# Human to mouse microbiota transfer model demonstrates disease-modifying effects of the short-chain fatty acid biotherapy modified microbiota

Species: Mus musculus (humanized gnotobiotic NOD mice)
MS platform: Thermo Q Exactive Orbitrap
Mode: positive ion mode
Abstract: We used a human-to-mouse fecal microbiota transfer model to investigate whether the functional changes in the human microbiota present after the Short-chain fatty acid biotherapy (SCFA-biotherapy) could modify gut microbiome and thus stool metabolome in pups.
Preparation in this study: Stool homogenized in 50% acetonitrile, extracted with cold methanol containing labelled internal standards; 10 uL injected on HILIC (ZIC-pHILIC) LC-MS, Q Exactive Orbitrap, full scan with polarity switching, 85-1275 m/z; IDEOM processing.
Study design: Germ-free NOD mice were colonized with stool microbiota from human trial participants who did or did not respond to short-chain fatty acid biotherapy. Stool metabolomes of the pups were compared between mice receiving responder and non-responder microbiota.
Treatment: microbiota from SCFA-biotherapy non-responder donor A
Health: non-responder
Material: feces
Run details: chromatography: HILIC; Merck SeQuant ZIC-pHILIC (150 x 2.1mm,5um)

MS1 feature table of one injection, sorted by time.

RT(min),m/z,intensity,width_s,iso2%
11.21,266.160,1.3e6,15,-
11.21,298.114,1.0e6,29,-
11.21,378.202,9.1e5,33,-
11.23,265.155,3.7e6,14,-
11.23,268.042,1.0e6,15,-
11.23,211.095,9.4e5,12,-
11.23,398.229,9.0e5,21,-
11.24,256.130,3.1e6,37,-
11.24,324.192,2.2e6,16,-
11.24,144.618,1.5e6,6,-
11.24,281.162,1.3e6,11,-
11.24,284.075,9.4e5,17,-
11.24,114.055,9.0e5,58,-
11.26,112.051,4.0e6,14,-
11.26,343.198,3.4e6,19,-
11.26,238.129,2.5e6,14,-
11.26,239.140,2.1e6,43,-
11.26,119.055,1.7e6,15,-
11.26,285.145,1.4e6,72,-
11.26,468.172,1.2e6,17,-
11.26,403.182,9.4e5,10,-
11.27,236.129,3.2e6,14,-
11.27,104.107,1.3e6,12,-
11.27,255.108,1.0e6,33,-
11.27,190.072,1.0e6,26,-
11.29,191.103,9.9e5,25,-
11.30,158.093,4.4e6,15,-
11.30,188.103,4.2e6,19,-
11.30,333.155,2.9e6,14,-
11.30,333.115,2.3e6,11,-
11.30,195.114,1.6e6,16,-
11.30,104.053,1.3e6,17,-
11.30,317.135,1.1e6,72,-
11.32,245.161,3.5e6,18,-
11.32,328.152,1.2e6,16,-
11.32,171.077,9.9e5,20,-
11.33,216.098,4.5e6,55,-
11.33,336.192,3.2e6,18,-
11.33,309.108,1.6e6,35,-
11.33,267.109,1.3e6,19,-
11.33,454.194,1.0e6,43,-
11.33,373.161,9.7e5,6,-
11.35,236.114,2.8e6,37,-
11.35,344.092,1.3e6,16,-
11.35,157.098,1.1e6,16,-
11.35,371.193,9.4e5,11,-
11.35,129.074,8.7e5,19,-
11.36,261.181,4.7e6,16,-
11.36,138.049,1.2e6,15,-
11.36,215.140,1.1e6,25,-
11.36,401.194,1.0e6,6,-
11.36,288.089,9.9e5,22,-
11.36,159.066,9.1e5,24,-
11.38,229.119,4.4e6,18,-
11.38,296.074,2.3e6,22,-
11.38,303.139,1.6e6,46,-
11.38,341.171,1.4e6,26,-
11.40,261.117,8.8e5,16,-
11.41,277.118,3.3e6,16,-
11.41,111.055,1.8e6,13,-
11.41,302.123,1.2e6,13,-
11.41,159.077,1.0e6,15,-
11.41,321.145,9.3e5,33,-
11.43,251.140,3.5e6,18,-
11.43,290.143,2.1e6,26,-
11.43,182.103,1.2e6,14,-
11.43,229.082,9.2e5,22,-
11.44,314.172,2.1e6,16,-
11.46,158.064,4.3e6,15,-
11.46,328.170,2.4e6,19,-
11.46,380.156,1.8e6,34,-
11.46,313.153,1.7e6,27,-
11.46,241.107,1.2e6,47,-
11.46,245.064,1.2e6,32,-
11.46,263.090,1.0e6,16,-
11.46,194.103,1.0e6,26,-
11.46,226.083,9.0e5,35,-
11.47,224.092,3.5e6,45,-
11.47,219.087,2.1e6,28,-
11.47,177.076,1.4e6,28,-
11.47,303.169,1.0e6,11,-
11.49,186.088,1.8e6,19,-
11.49,434.166,1.5e6,27,-
11.49,307.166,1.2e6,23,-
11.49,466.220,9.6e5,11,-
11.49,388.122,9.2e5,42,-
11.49,442.164,9.0e5,14,-
11.50,275.124,3.3e6,80,-
11.50,237.153,3.2e6,14,-
11.50,111.044,2.8e6,24,-
11.50,316.102,2.6e6,23,-
11.50,276.143,2.2e6,22,-
11.50,286.141,2.2e6,25,-
11.50,354.202,2.1e6,19,-
11.50,188.056,1.4e6,17,-
11.52,180.077,2.7e6,14,-
11.52,285.158,2.1e6,15,-
11.52,335.133,1.3e6,16,-
11.53,138.055,4.7e6,23,-
11.53,291.106,2.6e6,36,-
11.53,231.134,1.8e6,18,-
11.53,416.157,1.1e6,45,-
11.53,499.257,9.7e5,9,-
11.53,345.132,8.9e5,34,-
11.55,431.178,1.7e6,30,-
11.55,382.198,1.1e6,47,-
11.56,320.163,3.6e6,19,-
11.56,391.187,1.5e6,21,-
11.56,127.039,1.0e6,59,-
11.58,188.071,4.2e6,16,-
11.58,286.106,1.6e6,16,-
11.58,274.128,1.5e6,68,-
11.58,142.087,1.1e6,16,-
11.58,240.109,1.1e6,39,-
11.59,315.118,2.8e6,21,-
11.59,367.159,1.5e6,15,-
11.59,296.161,1.1e6,23,-
11.59,259.093,9.3e5,61,-
11.61,295.166,3.1e6,19,-
11.61,293.114,2.4e6,29,-
11.61,252.109,2.4e6,24,-
11.61,225.087,1.8e6,18,-
11.61,270.146,9.8e5,17,-
11.61,220.082,9.1e5,60,-
11.61,383.182,9.1e5,10,-
11.61,397.161,9.0e5,57,-
11.62,127.073,1.7e6,16,-
11.62,332.133,1.6e6,25,-
11.62,245.083,1.1e6,14,-
11.62,409.174,9.9e5,5,-
11.64,240.123,1.8e6,19,-
11.64,140.082,1.2e6,14,-
11.64,413.219,1.1e6,16,-
11.65,323.124,1.3e6,47,-
11.65,176.129,1.3e6,13,-
11.65,172.097,1.1e6,57,-
11.65,282.096,1.0e6,99,-
11.65,276.196,9.0e5,90,-
11.67,186.077,4.7e6,21,-
11.67,211.106,3.3e6,15,-
11.67,290.087,2.5e6,18,-
11.67,359.158,2.2e6,49,-
11.67,349.161,1.8e6,37,-
11.67,255.097,1.6e6,31,-
11.67,465.272,1.2e6,19,-
11.67,333.116,1.2e6,29,-
11.67,271.093,1.0e6,22,-
11.67,364.187,9.4e5,20,-
11.67,195.135,9.2e5,16,-
11.68,189.076,3.3e6,27,-
11.68,197.093,2.1e6,20,-
11.70,330.116,3.8e6,57,-
11.70,270.109,1.7e6,16,-
11.70,333.165,1.4e6,23,-
11.70,173.129,1.1e6,13,-
11.70,265.130,9.1e5,12,-
11.70,404.155,9.0e5,31,-
11.70,325.176,8.9e5,40,-
11.72,199.070,1.2e6,23,-
11.73,414.202,3.9e6,18,-
11.73,177.088,3.4e6,18,-
11.73,275.161,1.4e6,22,-
11.73,367.151,1.1e6,7,-
11.73,309.181,1.1e6,22,-
11.75,341.133,3.1e6,17,-
11.75,413.192,2.5e6,19,-
11.75,304.139,2.3e6,16,-
11.75,291.134,1.4e6,16,-
11.75,382.170,1.3e6,17,-
11.75,313.103,1.1e6,31,-
11.75,339.118,9.9e5,24,-
11.75,282.109,9.7e5,45,-
11.75,207.087,9.6e5,58,-
11.75,434.227,9.1e5,21,-
11.75,262.141,8.8e5,25,-
11.76,185.064,4.7e6,37,-
11.76,379.198,3.4e6,14,-
11.76,310.176,2.5e6,16,-
11.76,342.211,1.6e6,18,-
11.76,138.103,1.6e6,19,-
11.76,385.172,1.2e6,26,-
11.76,261.129,1.2e6,41,-
11.76,654.309,1.1e6,21,-
11.76,368.143,9.3e5,31,-
11.78,213.088,1.7e6,17,-
11.78,127.050,1.4e6,18,-
11.79,305.124,1.9e6,11,-
11.79,201.107,1.2e6,20,-
11.79,380.196,1.1e6,20,-
11.79,322.176,9.8e5,40,-
11.81,287.137,2.1e6,16,-
11.81,214.119,1.9e6,18,-
11.81,346.111,1.8e6,25,-
11.81,369.166,1.4e6,17,-
11.81,321.167,1.1e6,26,-
11.81,456.149,1.0e6,22,-
11.82,316.138,2.1e6,27,-
11.82,182.057,1.2e6,18,-
11.84,247.129,3.4e6,31,-
11.84,192.124,2.2e6,20,-
